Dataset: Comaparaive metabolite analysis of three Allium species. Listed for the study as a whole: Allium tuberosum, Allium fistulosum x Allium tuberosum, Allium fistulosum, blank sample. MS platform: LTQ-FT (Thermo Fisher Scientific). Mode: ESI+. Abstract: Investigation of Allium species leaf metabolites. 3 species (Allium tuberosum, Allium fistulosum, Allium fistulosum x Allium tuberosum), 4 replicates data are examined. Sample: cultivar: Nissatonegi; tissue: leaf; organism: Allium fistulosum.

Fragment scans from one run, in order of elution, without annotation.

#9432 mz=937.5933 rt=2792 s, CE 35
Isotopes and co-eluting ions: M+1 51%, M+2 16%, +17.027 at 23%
m/z (Th)   I(rel) [%]
335.355    3
347.037    2
405.093    2
421.295    2
497.412    7
519.205    7
520.204    2
598.990    1
613.430    2
659.418    55
660.363    3
681.367    100
682.354    11
699.327    2
775.512    20
776.463    1
856.295    8
919.273    6

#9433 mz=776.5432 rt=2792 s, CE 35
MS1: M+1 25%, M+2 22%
m/z (Th)   I(rel) [%]
281.108    21
354.958    6
370.806    6
429.140    6
444.877    6
488.334    13
503.050    8
595.412    5
611.563    5
612.608    13
613.481    100
614.561    54
701.806    8
721.655    6
739.376    7
740.527    33
757.420    22
758.405    15

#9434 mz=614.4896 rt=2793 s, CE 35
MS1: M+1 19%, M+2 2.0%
m/z (Th)   I(rel) [%]
333.292    6
335.345    10
337.385    10
489.388    13
503.382    22
504.499    8
515.396    6
517.522    7
521.402    45
522.525    18
529.356    9
539.456    36
540.480    11
543.478    11
557.566    9
577.545    8
595.396    100
596.472    44

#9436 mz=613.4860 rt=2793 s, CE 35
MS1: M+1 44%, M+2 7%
m/z (Th)   I(rel) [%]
259.254    5
297.240    5
323.258    5
333.330    8
335.364    10
337.349    13
489.356    13
503.435    20
515.408    7
521.513    41
529.351    6
531.312    5
539.473    26
543.462    7
557.524    9
559.496    5
577.515    7
595.528    100

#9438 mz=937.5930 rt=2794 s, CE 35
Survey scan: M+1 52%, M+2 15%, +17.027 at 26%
m/z (Th)   I(rel) [%]
301.145    3
405.414    2
443.437    1
477.195    1
479.231    2
497.464    5
501.467    1
519.359    10
537.358    2
659.364    36
660.438    3
681.299    100
682.432    9
775.429    8
776.292    3
797.282    2
855.886    1
856.642    2

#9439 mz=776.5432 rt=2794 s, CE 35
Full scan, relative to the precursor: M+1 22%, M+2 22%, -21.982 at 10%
m/z (Th)   I(rel) [%]
281.137    12
371.084    11
428.966    6
444.937    7
488.299    11
502.914    15
518.737    4
612.768    16
613.512    100
614.457    72
623.167    4
703.493    7
721.441    6
722.519    7
739.534    15
740.593    21
757.421    24
758.492    18

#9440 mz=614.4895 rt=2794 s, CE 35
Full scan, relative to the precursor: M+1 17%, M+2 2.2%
m/z (Th)   I(rel) [%]
213.099    5
333.218    6
335.329    10
337.390    11
341.362    6
489.478    10
503.402    21
504.440    8
517.433    6
521.447    53
522.424    20
529.492    8
539.441    31
540.473    12
557.462    10
577.472    7
595.403    100
596.469    45

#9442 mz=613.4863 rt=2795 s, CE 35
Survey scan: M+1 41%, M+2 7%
m/z (Th)   I(rel) [%]
333.386    7
335.369    12
337.265    9
341.282    5
355.360    6
383.387    7
475.342    6
489.445    11
503.432    25
517.367    9
521.391    45
529.419    7
539.471    24
543.395    7
557.470    9
559.618    6
577.424    9
595.429    100

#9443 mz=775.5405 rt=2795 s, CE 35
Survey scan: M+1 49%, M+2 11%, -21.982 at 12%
m/z (Th)   I(rel) [%]
335.275    3
387.308    3
405.223    3
479.381    5
595.483    5
611.522    4
613.562    100
625.585    2
655.478    3
679.402    5
697.354    7
703.513    6
720.922    3
721.545    14
739.428    21
756.222    3
756.842    3
757.469    33

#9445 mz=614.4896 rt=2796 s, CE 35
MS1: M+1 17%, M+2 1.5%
m/z (Th)   I(rel) [%]
335.389    10
337.281    9
475.241    6
489.410    10
503.331    18
504.411    11
515.268    5
517.431    5
521.407    46
522.467    18
529.405    8
539.453    28
540.382    10
543.442    5
557.534    8
577.554    7
595.437    100
596.550    39

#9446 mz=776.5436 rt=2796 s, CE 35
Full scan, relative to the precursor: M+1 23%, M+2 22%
m/z (Th)   I(rel) [%]
267.175    4
281.148    11
355.224    7
370.971    8
428.953    6
445.015    5
488.310    21
503.037    5
595.455    5
611.434    9
613.477    100
614.563    57
635.490    5
721.532    6
739.391    18
740.575    21
757.275    20
758.313    19

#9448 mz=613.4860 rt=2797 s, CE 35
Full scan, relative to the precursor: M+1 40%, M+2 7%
m/z (Th)   I(rel) [%]
317.189    5
333.263    6
335.279    10
337.352    9
429.471    7
435.397    5
461.457    5
475.392    7
489.373    8
503.495    23
521.515    43
529.362    7
539.504    31
543.444    8
557.378    7
571.382    5
577.500    11
595.469    100

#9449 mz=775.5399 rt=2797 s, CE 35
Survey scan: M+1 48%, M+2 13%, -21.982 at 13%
m/z (Th)   I(rel) [%]
335.381    4
405.275    5
461.338    2
479.222    5
595.418    6
611.499    7
612.961    5
613.593    100
625.535    4
637.417    2
655.490    6
679.461    6
697.433    10
701.961    2
703.551    7
721.561    15
739.353    27
757.305    45

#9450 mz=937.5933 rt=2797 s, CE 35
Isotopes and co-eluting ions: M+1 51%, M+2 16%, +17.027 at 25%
m/z (Th)   I(rel) [%]
301.299    2
315.276    1
324.944    1
335.215    2
347.111    3
405.260    3
497.445    4
498.725    1
519.269    7
589.277    1
625.600    1
659.465    45
660.502    4
681.362    100
682.489    6
775.504    11
776.466    2
919.586    1

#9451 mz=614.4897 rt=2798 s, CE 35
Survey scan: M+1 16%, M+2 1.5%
m/z (Th)   I(rel) [%]
335.255    12
337.313    11
489.326    11
490.424    9
503.399    24
504.349    11
517.365    9
521.467    54
522.469    22
530.457    10
539.453    31
540.443    18
543.491    8
557.423    10
559.631    8
577.419    11
595.415    100
596.552    65

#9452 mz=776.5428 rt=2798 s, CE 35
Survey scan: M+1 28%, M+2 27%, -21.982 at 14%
m/z (Th)   I(rel) [%]
281.130    26
354.970    13
429.054    11
444.819    13
488.360    34
502.902    11
518.633    6
611.616    6
612.460    6
613.476    100
614.603    100
702.553    7
722.440    18
739.510    26
740.571    28
757.281    29
758.252    25
759.092    6

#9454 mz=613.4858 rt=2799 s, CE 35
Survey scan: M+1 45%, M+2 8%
m/z (Th)   I(rel) [%]
241.277    4
333.312    6
335.345    10
337.315    8
369.261    5
397.450    4
475.527    6
489.464    6
503.381    17
517.409    5
521.467    49
529.459    10
539.431    25
543.289    9
557.501    9
571.378    5
577.492    8
595.443    100

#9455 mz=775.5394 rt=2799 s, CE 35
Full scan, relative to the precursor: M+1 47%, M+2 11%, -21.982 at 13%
m/z (Th)   I(rel) [%]
335.301    3
405.275    6
443.434    3
461.319    3
479.463    2
595.414    4
611.377    3
613.573    100
637.473    3
655.358    2
667.399    2
679.497    5
697.466    11
703.537    5
721.447    17
739.482    17
756.800    6
757.460    33

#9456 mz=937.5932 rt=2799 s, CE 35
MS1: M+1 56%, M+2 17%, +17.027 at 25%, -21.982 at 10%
m/z (Th)   I(rel) [%]
335.370    1
347.096    2
405.168    3
497.326    7
519.236    6
537.250    2
607.461    2
659.318    38
660.306    3
677.146    1
681.350    100
682.505    7
775.442    9
776.248    3
856.578    2

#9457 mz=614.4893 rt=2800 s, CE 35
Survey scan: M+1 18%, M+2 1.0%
m/z (Th)   I(rel) [%]
333.259    7
335.312    10
337.412    14
489.368    15
503.366    21
504.374    12
517.446    9
521.437    54
522.482    22
529.398    9
530.444    7
539.438    30
540.496    13
543.341    8
557.477    9
577.489    8
595.454    100
596.522    51

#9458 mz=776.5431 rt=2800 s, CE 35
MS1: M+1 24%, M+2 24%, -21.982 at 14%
m/z (Th)   I(rel) [%]
281.017    28
355.097    10
371.041    9
428.991    13
444.508    7
445.160    9
488.326    57
502.959    30
613.447    91
614.623    100
702.033    7
704.441    7
721.301    8
722.304    11
739.436    23
740.415    55
757.527    32
758.583    28

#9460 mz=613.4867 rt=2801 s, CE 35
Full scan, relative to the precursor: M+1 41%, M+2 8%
m/z (Th)   I(rel) [%]
241.187    6
333.348    6
335.200    9
337.375    11
461.448    5
475.495    6
489.512    13
503.344    25
511.424    5
515.377    7
517.601    5
521.500    43
529.470    8
539.416    26
543.334    6
557.512    8
577.566    8
595.393    100

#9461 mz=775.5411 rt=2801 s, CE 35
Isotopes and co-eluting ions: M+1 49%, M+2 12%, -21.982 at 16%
m/z (Th)   I(rel) [%]
335.335    3
387.343    2
405.047    3
443.211    3
461.211    5
479.217    3
497.201    3
595.423    2
611.441    5
613.544    100
661.504    2
679.484    5
697.471    8
703.419    4
721.446    17
738.873    3
739.548    27
757.314    49

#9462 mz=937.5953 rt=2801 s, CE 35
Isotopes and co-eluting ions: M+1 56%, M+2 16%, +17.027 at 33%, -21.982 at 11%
m/z (Th)   I(rel) [%]
267.313    1
347.083    2
405.276    5
443.277    1
479.503    1
482.703    1
497.226    4
519.357    7
537.037    2
659.352    46
660.336    4
681.352    100
682.492    11
699.258    1
775.019    1
775.692    12
797.311    1
856.375    7

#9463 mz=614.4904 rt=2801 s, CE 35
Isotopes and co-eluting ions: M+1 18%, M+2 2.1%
m/z (Th)   I(rel) [%]
333.289    8
335.285    10
337.300    11
489.261    10
501.405    8
503.368    25
504.407    10
521.446    52
522.445    23
529.458    10
539.445    39
540.500    11
543.493    7
557.399    10
559.496    7
577.533    8
595.443    100
596.469    52

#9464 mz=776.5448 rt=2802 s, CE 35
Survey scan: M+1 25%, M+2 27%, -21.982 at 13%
m/z (Th)   I(rel) [%]
281.143    6
335.371    4
354.905    9
370.983    11
488.390    11
502.981    15
595.372    4
611.404    5
613.413    100
614.464    37
645.226    4
679.764    4
701.915    8
703.474    7
739.524    16
740.574    15
757.732    16
758.628    12

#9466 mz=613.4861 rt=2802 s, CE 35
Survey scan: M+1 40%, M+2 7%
m/z (Th)   I(rel) [%]
213.247    6
313.177    6
333.320    5
335.283    12
337.417    9
475.272    8
489.357    10
503.361    22
515.417    7
517.504    8
521.471    42
529.351    7
531.516    6
539.399    27
543.426    8
557.473    9
577.534    10
595.386    100

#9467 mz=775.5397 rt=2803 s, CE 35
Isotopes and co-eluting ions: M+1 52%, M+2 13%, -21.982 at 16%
m/z (Th)   I(rel) [%]
335.278    3
405.270    3
461.267    3
477.136    2
497.239    2
543.412    2
595.529    5
611.549    4
613.440    100
623.488    2
655.403    2
679.515    7
697.513    8
703.586    6
721.454    16
739.379    18
756.829    8
757.522    32

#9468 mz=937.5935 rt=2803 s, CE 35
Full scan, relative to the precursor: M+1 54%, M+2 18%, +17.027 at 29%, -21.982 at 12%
m/z (Th)   I(rel) [%]
301.339    2
335.272    1
346.931    1
351.274    1
365.059    1
387.692    2
405.341    4
497.309    4
519.390    6
659.363    36
660.375    4
681.367    100
682.417    14
699.153    2
775.430    14
828.499    1
856.371    4
857.056    1

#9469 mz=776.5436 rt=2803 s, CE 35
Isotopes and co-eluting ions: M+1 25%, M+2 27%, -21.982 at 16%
m/z (Th)   I(rel) [%]
281.045    15
297.015    7
341.109    9
355.009    7
371.073    16
429.061    10
488.344    30
502.972    12
611.636    6
613.509    100
614.461    67
703.676    8
721.424    11
739.406    14
740.079    16
740.742    23
757.489    22
758.505    20

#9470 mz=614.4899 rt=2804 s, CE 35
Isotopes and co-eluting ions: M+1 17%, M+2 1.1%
m/z (Th)   I(rel) [%]
333.268    6
335.301    9
337.372    13
475.367    6
489.401    7
503.344    24
504.344    9
517.551    7
521.476    46
522.519    20
529.446    10
539.469    23
540.427    10
557.404    8
559.514    6
577.438    7
595.426    100
596.486    43

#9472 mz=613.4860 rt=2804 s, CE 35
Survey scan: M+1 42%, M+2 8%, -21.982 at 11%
m/z (Th)   I(rel) [%]
315.264    5
333.168    6
335.303    9
337.408    9
351.323    5
383.292    5
475.437    5
489.425    10
503.339    19
515.393    5
517.521    6
521.399    34
529.445    5
539.552    22
543.463    6
557.412    8
577.488    8
595.392    100

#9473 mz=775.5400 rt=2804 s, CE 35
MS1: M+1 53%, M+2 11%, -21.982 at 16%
m/z (Th)   I(rel) [%]
405.141    8
443.370    3
461.669    3
479.210    4
497.375    4
573.544    3
595.470    3
611.369    5
613.583    100
637.489    4
647.518    3
655.458    3
679.486    7
697.355    10
703.494    6
721.445    18
739.410    27
757.298    52

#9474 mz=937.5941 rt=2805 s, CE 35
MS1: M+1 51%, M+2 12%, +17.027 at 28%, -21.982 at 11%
m/z (Th)   I(rel) [%]
301.219    2
346.925    1
405.101    1
480.529    1
497.255    4
515.467    1
519.248    5
537.269    1
607.266    1
625.192    1
659.326    39
660.249    5
681.327    100
682.470    10
775.641    7
776.666    2
797.183    2
856.376    2

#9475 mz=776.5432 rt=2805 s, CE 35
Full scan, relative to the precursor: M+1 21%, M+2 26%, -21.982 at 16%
m/z (Th)   I(rel) [%]
267.166    7
281.100    28
341.093    9
355.055    13
370.833    14
429.005    12
488.279    27
502.992    21
518.935    10
613.484    100
614.579    87
702.100    8
722.435    15
739.433    16
740.302    39
740.987    6
757.347    15
758.457    29

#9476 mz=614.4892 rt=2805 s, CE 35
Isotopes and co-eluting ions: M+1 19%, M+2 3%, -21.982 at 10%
m/z (Th)   I(rel) [%]
335.308    12
337.116    15
355.114    7
489.345    11
503.426    27
504.349    9
517.439    7
521.403    60
522.381    31
529.397    9
539.373    33
540.456    17
543.378    7
544.421    9
557.498    11
577.541    9
595.408    100
596.405    65

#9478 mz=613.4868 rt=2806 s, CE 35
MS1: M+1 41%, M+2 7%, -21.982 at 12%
m/z (Th)   I(rel) [%]
313.276    5
333.279    7
335.267    12
337.362    10
397.377    5
401.411    5
475.410    8
489.499    13
503.348    24
515.474    6
517.539    6
521.506    49
529.520    7
539.439    28
543.333    8
557.407    8
577.529    9
595.429    100

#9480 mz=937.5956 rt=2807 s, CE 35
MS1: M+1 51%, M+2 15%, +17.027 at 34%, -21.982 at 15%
m/z (Th)   I(rel) [%]
315.219    1
335.252    4
347.220    1
369.456    1
405.248    1
461.227    2
497.259    3
498.222    2
519.352    10
520.260    1
659.328    41
660.397    4
681.333    100
682.449    14
775.576    13
856.441    5
919.649    1

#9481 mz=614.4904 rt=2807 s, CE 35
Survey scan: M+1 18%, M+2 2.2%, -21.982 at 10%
m/z (Th)   I(rel) [%]
335.256    10
337.360    12
369.201    6
475.323    6
489.363    12
503.441    21
504.407    9
521.456    44
522.512    23
529.340    7
531.533    6
539.483    29
540.504    13
543.419    7
557.463    8
577.496    10
595.457    100
596.424    52

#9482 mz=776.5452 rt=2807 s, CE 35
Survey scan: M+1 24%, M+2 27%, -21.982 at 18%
m/z (Th)   I(rel) [%]
281.158    26
341.052    14
355.059    18
370.883    15
428.949    18
444.938    14
488.394    48
503.087    19
611.646    15
613.496    97
614.560    100
679.949    11
702.104    13
721.675    10
739.797    24
740.660    35
757.377    26
758.544    26

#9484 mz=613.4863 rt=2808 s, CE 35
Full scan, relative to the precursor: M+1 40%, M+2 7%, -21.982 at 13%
m/z (Th)   I(rel) [%]
241.242    5
333.310    7
335.304    11
337.292    12
369.426    5
461.371    6
475.350    7
489.482    10
503.468    26
515.504    5
517.439    6
521.465    46
529.387    6
539.528    32
543.396    8
557.395    14
577.540    9
595.444    100

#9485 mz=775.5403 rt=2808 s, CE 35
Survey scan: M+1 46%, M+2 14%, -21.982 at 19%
m/z (Th)   I(rel) [%]
335.262    4
387.378    3
405.207    5
461.337    4
479.382    4
497.349    3
531.451    2
595.611    3
611.549    4
613.491    100
655.306    3
679.520    4
697.397    9
703.530    6
721.451    19
739.486    26
756.636    4
757.460    42

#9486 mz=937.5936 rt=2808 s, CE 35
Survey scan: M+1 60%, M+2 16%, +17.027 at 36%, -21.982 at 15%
m/z (Th)   I(rel) [%]
301.344    2
342.901    1
347.025    1
405.154    3
479.231    2
497.257    7
519.312    7
659.443    45
660.409    3
681.348    100
682.438    10
775.412    9
776.556    2
856.279    2

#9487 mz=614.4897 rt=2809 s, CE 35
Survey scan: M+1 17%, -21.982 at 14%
m/z (Th)   I(rel) [%]
333.316    6
335.352    10
337.354    8
475.447    8
489.444    12
503.403    21
504.380    9
517.493    6
521.371    47
522.388    16
529.304    8
539.474    28
540.477    11
543.392    8
557.499    8
577.508    7
595.462    100
596.437    39

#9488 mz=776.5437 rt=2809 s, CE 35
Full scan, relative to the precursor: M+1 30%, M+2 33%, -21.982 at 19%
m/z (Th)   I(rel) [%]
281.141    24
341.157    9
355.077    9
371.014    16
429.096    17
444.921    13
488.317    24
502.925    17
613.518    100
614.451    90
625.913    7
701.737    7
702.645    11
722.423    12
739.543    21
740.578    38
757.341    15
758.462    34

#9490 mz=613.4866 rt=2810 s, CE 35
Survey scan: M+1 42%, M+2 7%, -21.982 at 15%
m/z (Th)   I(rel) [%]
241.236    5
333.305    7
335.277    9
337.398    15
475.413    5
477.466    5
489.501    9
501.356    5
503.337    21
515.451    5
517.379    8
521.377    51
529.464    9
539.527    28
543.446    8
557.444    8
577.605    9
595.538    100

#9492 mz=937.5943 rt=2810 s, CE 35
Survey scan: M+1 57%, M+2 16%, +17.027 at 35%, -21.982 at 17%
m/z (Th)   I(rel) [%]
301.335    3
347.280    1
405.333    3
461.255    1
497.333    5
519.230    10
520.172    2
659.333    47
660.359    5
681.353    100
682.510    13
775.555    15
776.549    2
797.273    1
856.414    3

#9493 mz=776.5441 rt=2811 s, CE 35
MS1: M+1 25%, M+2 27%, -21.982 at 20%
m/z (Th)   I(rel) [%]
281.022    26
297.103    10
335.409    14
355.213    11
371.099    13
429.025    16
444.805    16
488.331    40
502.901    30
595.445    9
612.790    10
613.456    98
614.551    100
722.413    14
739.634    32
740.628    39
757.364    32
758.413    33

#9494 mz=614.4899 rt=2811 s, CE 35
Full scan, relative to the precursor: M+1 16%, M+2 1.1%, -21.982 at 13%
m/z (Th)   I(rel) [%]
335.336    8
337.322    14
475.351    8
489.472    12
503.286    23
504.394    10
517.427    7
521.454    49
522.561    25
529.438    11
539.435    33
540.520    17
543.462    7
557.295    12
577.532    7
578.455    7
595.451    100
596.475    63

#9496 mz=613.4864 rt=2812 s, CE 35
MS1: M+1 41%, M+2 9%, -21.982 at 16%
m/z (Th)   I(rel) [%]
333.371    7
335.311    11
337.311    11
341.321    7
383.432    6
461.234    6
487.426    7
489.308    13
491.436    8
503.506    24
517.513    7
521.401    51
529.350    11
539.482    30
543.531    8
557.431    8
577.497    8
595.448    100

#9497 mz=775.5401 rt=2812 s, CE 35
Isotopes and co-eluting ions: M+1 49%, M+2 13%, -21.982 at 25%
m/z (Th)   I(rel) [%]
335.296    4
369.303    3
387.378    3
405.261    6
461.294    3
479.116    3
595.532    2
611.555    4
613.416    100
637.540    2
655.463    7
665.425    3
697.308    10
701.819    3
703.495    9
721.394    16
739.462    24
757.294    47

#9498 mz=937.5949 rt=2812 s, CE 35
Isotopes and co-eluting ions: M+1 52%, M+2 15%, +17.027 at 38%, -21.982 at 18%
m/z (Th)   I(rel) [%]
301.154    2
335.323    1
343.258    1
347.184    2
351.199    1
405.104    2
443.474    1
497.223    3
515.395    1
519.424    7
659.383    41
660.515    5
681.391    100
682.445    8
699.569    2
775.544    10
776.536    2
856.361    4

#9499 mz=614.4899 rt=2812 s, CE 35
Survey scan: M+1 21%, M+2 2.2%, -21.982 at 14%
m/z (Th)   I(rel) [%]
259.158    9
335.307    10
337.308    10
489.429    12
503.346    21
504.428    10
517.372    8
521.457    44
522.431    19
529.338    6
539.470    29
540.493    18
543.388    6
557.491    13
577.442    8
578.578    6
595.443    100
596.551    51

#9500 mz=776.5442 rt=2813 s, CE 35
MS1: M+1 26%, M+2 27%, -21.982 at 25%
m/z (Th)   I(rel) [%]
281.129    34
349.236    8
355.087    12
371.013    18
429.100    29
444.872    18
488.247    49
502.884    33
519.074    10
612.456    9
613.493    97
614.490    100
701.814    16
722.610    9
739.654    27
740.407    64
757.388    20
758.397    37

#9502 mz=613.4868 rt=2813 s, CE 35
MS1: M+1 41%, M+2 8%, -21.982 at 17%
m/z (Th)   I(rel) [%]
241.121    5
333.316    7
335.272    10
337.296    12
433.232    5
475.449    6
489.382    13
503.354    20
515.482    6
517.386    7
521.439    47
529.451    8
539.460    31
543.502    11
557.509    9
559.597    6
577.521    9
595.516    100

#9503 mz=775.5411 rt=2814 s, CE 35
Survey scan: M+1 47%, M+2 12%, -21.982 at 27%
m/z (Th)   I(rel) [%]
335.321    3
351.316    2
387.236    3
405.415    3
443.343    3
461.217    3
479.308    2
595.507    4
611.583    7
613.497    100
637.473    3
679.647    5
697.118    5
701.970    3
703.549    5
721.284    18
739.494    22
757.372    45

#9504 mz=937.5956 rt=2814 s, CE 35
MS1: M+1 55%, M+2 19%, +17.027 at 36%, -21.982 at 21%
m/z (Th)   I(rel) [%]
301.255    3
347.155    2
405.294    2
480.229    1
497.370    6
519.396    7
659.426    43
660.433    2
681.349    100
682.438    11
775.548    8
776.701    1
856.362    7
918.817    1

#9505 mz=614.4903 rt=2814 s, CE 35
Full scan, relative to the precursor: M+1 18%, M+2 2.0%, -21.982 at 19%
m/z (Th)   I(rel) [%]
333.247    6
335.251    10
337.322    11
383.361    7
475.382    7
489.401    10
503.406    21
504.398    9
521.454    52
522.471    23
529.494    8
539.472    31
540.572    13
543.453    9
557.451    7
577.430    7
595.426    100
596.480    57

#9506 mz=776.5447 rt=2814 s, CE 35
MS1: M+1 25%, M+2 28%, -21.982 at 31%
m/z (Th)   I(rel) [%]
281.192    56
341.085    30
355.099    19
370.947    36
429.018    29
444.964    22
488.284    98
502.953    59
519.032    16
612.649    14
613.701    81
614.696    100
722.593    19
739.497    24
740.540    61
757.695    14
758.376    42
759.068    11

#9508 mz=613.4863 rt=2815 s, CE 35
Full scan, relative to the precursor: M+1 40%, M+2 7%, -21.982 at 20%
m/z (Th)   I(rel) [%]
241.260    5
335.348    9
337.257    8
341.307    7
355.376    5
461.370    5
475.458    5
489.388    12
503.474    26
515.381    7
517.339    5
521.427    40
529.390    7
539.416    22
543.334    6
557.465    6
577.597    7
595.498    100

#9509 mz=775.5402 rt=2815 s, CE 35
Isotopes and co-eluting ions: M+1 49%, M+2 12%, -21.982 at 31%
m/z (Th)   I(rel) [%]
335.319    5
387.320    4
405.108    3
479.132    4
519.419    3
531.551    2
595.492    5
611.571    3
613.499    100
625.574    3
637.348    4
655.478    6
679.489    7
697.433    12
703.510    6
721.385    23
739.483    26
757.276    53

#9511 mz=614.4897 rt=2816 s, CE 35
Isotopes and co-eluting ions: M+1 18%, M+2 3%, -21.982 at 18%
m/z (Th)   I(rel) [%]
333.340    6
335.372    7
337.298    9
355.329    6
489.448    9
501.352    6
503.506    18
504.387    10
517.578    8
521.451    41
522.549    21
529.542    8
539.362    26
540.456    13
557.538    8
577.558    9
595.485    100
596.464    45

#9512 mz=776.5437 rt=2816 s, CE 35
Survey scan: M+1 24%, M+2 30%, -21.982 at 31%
m/z (Th)   I(rel) [%]
267.176    13
281.144    58
341.071    27
355.091    33
371.037    23
428.952    32
444.512    14
488.345    76
502.836    58
612.552    23
613.501    100
614.531    92
721.610    20
722.320    16
739.951    45
740.767    49
757.487    28
758.387    36

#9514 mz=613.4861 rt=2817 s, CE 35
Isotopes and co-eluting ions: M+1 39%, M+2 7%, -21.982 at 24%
m/z (Th)   I(rel) [%]
283.336    5
335.209    9
337.374    10
341.227    6
355.349    5
475.421    5
489.347    10
503.380    23
515.409    5
517.502    5
521.563    41
529.537    8
539.485    23
543.483    7
557.353    6
571.406    4
577.434    8
595.436    100

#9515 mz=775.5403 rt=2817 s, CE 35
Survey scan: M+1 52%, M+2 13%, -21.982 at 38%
m/z (Th)   I(rel) [%]
335.162    2
404.967    3
461.334    3
479.311    2
497.240    3
585.044    3
595.445    2
611.647    5
613.440    100
645.479    2
655.619    3
679.614    5
697.311    7
703.201    5
721.397    13
739.490    24
756.859    10
757.528    35

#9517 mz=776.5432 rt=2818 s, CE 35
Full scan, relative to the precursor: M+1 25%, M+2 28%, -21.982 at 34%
m/z (Th)   I(rel) [%]
265.078    12
281.086    36
341.201    17
355.076    20
371.115    24
428.973    23
445.007    24
488.341    61
502.488    13
503.089    45
613.553    73
614.469    100
701.817    15
702.921    13
739.032    12
740.320    97
757.440    22
758.370    32

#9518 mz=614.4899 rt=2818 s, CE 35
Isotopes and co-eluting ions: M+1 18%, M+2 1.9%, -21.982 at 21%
m/z (Th)   I(rel) [%]
333.238    7
335.380    10
337.250    13
475.420    7
489.371    11
503.417    20
504.447    12
517.481    6
521.379    55
522.523    22
529.353    10
539.458    25
540.385    11
543.319    9
557.531    11
577.551    11
595.437    100
596.540    56

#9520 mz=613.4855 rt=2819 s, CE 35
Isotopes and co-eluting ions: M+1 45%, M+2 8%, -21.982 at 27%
m/z (Th)   I(rel) [%]
241.222    5
259.321    6
333.234    7
335.314    11
341.344    5
429.480    5
451.260    5
475.324    10
489.438    8
503.359    18
517.461    6
521.494    51
529.485    6
539.479    28
543.323    8
557.382    8
577.617    10
595.474    100

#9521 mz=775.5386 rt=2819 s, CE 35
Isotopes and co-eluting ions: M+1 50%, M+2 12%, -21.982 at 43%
m/z (Th)   I(rel) [%]
405.184    3
479.365    6
497.507    3
503.332    3
521.563    3
595.572    3
611.543    5
613.444    100
637.595    2
655.417    6
679.550    5
697.536    5
701.880    3
703.642    4
721.518    17
738.926    3
739.562    21
757.377    50

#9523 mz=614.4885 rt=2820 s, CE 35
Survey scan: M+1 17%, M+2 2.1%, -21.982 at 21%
m/z (Th)   I(rel) [%]
315.190    9
335.277    11
337.410    12
475.326    7
489.424    11
503.410    21
504.464    13
521.487    47
522.549    25
529.361    7
539.389    29
540.514    14
543.474    8
557.387    8
577.427    12
578.392    7
595.450    100
596.436    53

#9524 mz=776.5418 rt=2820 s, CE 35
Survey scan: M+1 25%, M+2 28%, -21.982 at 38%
m/z (Th)   I(rel) [%]
267.181    11
281.124    81
341.078    11
355.038    20
371.061    22
429.008    32
444.921    27
488.273    79
502.908    72
611.421    13
612.776    11
613.512    100
614.434    79
722.025    16
739.527    50
740.518    93
757.480    44
758.382    29

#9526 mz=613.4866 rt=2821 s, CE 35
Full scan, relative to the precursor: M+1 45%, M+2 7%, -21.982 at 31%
m/z (Th)   I(rel) [%]
313.283    5
317.383    6
335.327    13
337.344    11
341.291    6
355.276    5
369.295    6
475.364    7
489.321    8
503.469    20
517.453    6
521.433    39
529.296    8
539.492    20
543.438    9
557.426    5
577.466    6
595.444    100

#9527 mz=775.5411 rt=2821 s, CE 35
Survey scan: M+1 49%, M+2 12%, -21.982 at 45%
m/z (Th)   I(rel) [%]
335.229    4
405.072    7
443.213    3
461.330    3
479.240    4
611.492    4
613.502    100
625.480    3
629.480    3
645.323    5
647.320    5
655.349    5
679.629    5
697.249    8
701.894    6
721.370    11
739.384    16
757.407    50

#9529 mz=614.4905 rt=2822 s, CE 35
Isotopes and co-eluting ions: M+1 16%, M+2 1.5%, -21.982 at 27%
m/z (Th)   I(rel) [%]
335.271    11
337.292    11
489.345    13
502.939    7
503.548    14
504.431    9
515.535    6
517.339    7
521.471    41
522.478    27
529.375    8
539.375    27
540.395    15
543.413    9
557.520    11
577.467    7
595.497    100
596.472    58
